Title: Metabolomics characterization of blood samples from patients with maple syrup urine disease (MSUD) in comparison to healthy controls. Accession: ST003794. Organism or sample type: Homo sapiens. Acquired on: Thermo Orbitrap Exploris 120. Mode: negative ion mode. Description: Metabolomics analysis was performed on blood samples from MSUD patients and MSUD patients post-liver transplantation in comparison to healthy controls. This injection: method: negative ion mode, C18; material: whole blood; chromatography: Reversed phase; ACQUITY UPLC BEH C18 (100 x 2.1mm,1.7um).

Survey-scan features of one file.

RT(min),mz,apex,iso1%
0.60,748.0142,5.9e5,-
0.60,158.9245,5.1e5,-
0.60,80.9621,4.4e5,-
0.60,312.9486,4.3e5,-
0.60,190.8916,3.7e5,-
0.61,201.8015,1.5e6,-
0.61,726.0318,8.0e5,-
0.61,686.0136,5.7e5,-
0.61,535.0363,4.4e5,-
0.61,290.9193,4.1e5,-
0.61,628.0551,3.2e6,-
0.61,587.0287,9.0e5,-
0.61,193.8149,5.4e5,-
0.61,338.9882,4.8e5,-
0.61,154.8679,4.0e5,-
0.61,154.9148,3.3e5,-
0.62,164.8353,2.5e6,-
0.62,184.9850,5.7e5,-
0.63,182.9465,7.9e5,-
0.63,196.8943,4.4e5,-
0.63,166.8323,3.2e5,-
0.63,763.9881,3.2e5,-
0.63,187.0483,2.9e5,-
0.64,402.9942,8.1e5,-
0.64,154.9178,7.9e5,-
0.64,158.8458,5.7e5,-
0.64,629.0586,5.1e5,50
0.64,427.0246,4.0e5,-
0.64,140.9172,3.2e5,-
0.65,184.9436,6.9e5,-
0.65,78.9712,3.1e5,-
0.66,88.8020,4.0e5,-
0.66,89.2455,3.7e5,-
0.66,396.9601,3.6e5,-
0.67,380.9868,1.3e6,-
0.67,644.0292,7.5e5,-
0.67,382.9838,3.6e5,-
0.67,402.9686,3.5e5,-
0.68,426.0215,2.8e6,-
0.68,208.9734,7.1e5,-
0.68,192.9754,6.5e5,-
0.68,324.0319,2.1e6,-
0.68,155.0090,7.2e5,-
0.68,421.0052,6.0e5,-
0.68,638.9638,4.0e5,-
0.68,345.0100,3.6e5,-
0.70,613.1388,9.9e5,-
0.70,238.9991,5.8e5,-
0.70,604.0689,4.5e5,-
0.71,148.9667,3.5e5,-
0.71,215.8859,1.3e6,-
0.71,620.0191,6.9e5,-
0.71,616.9818,5.4e5,-
0.71,299.0022,3.5e5,-
0.72,157.8621,1.3e6,-
0.72,146.9696,9.5e5,-
0.72,159.8592,7.7e5,-
0.72,742.0672,7.3e5,-
0.72,244.9471,6.1e5,-
0.72,122.8931,5.6e5,-
0.72,442.0164,4.1e5,-
0.72,304.9896,3.1e5,-
0.73,322.0443,2.8e6,-
0.73,213.8887,2.0e6,-
0.73,601.0084,1.4e6,-
0.73,580.0293,1.3e6,36
0.73,588.0743,3.0e5,-
0.74,224.9568,1.1e6,-
0.74,404.0140,7.5e5,-
0.74,217.1190,4.0e5,-
0.74,466.0139,3.5e5,-
0.75,186.0449,3.7e6,-
0.75,482.0090,7.0e5,-
0.75,261.0727,4.1e5,-
0.75,112.0223,4.0e5,-
0.75,435.9824,3.1e5,-
0.75,243.9678,3.6e6,12
0.75,179.0554,2.7e6,-
0.75,384.0321,1.8e6,-
0.75,347.0396,1.8e6,-
0.75,71.0128,1.2e6,-
0.75,237.0018,1.1e6,-
0.75,291.0571,8.3e5,-
0.75,448.0172,6.7e5,-
0.75,400.0056,5.2e5,-
0.75,404.0531,5.1e5,-
0.75,231.9672,4.5e5,-
0.75,422.0055,4.5e5,-
0.75,345.1412,3.4e5,-
0.75,233.9961,3.4e5,-
0.75,178.9197,3.4e5,-
0.75,228.0986,3.3e5,-
0.75,125.8722,2.9e5,-
0.76,217.0115,2.2e6,-
0.76,344.0320,2.1e6,14
0.76,99.9247,1.5e6,-
0.76,420.0089,1.1e6,-
0.76,225.0623,1.0e6,-
0.76,164.9530,1.0e6,-
0.76,266.9418,6.8e5,-
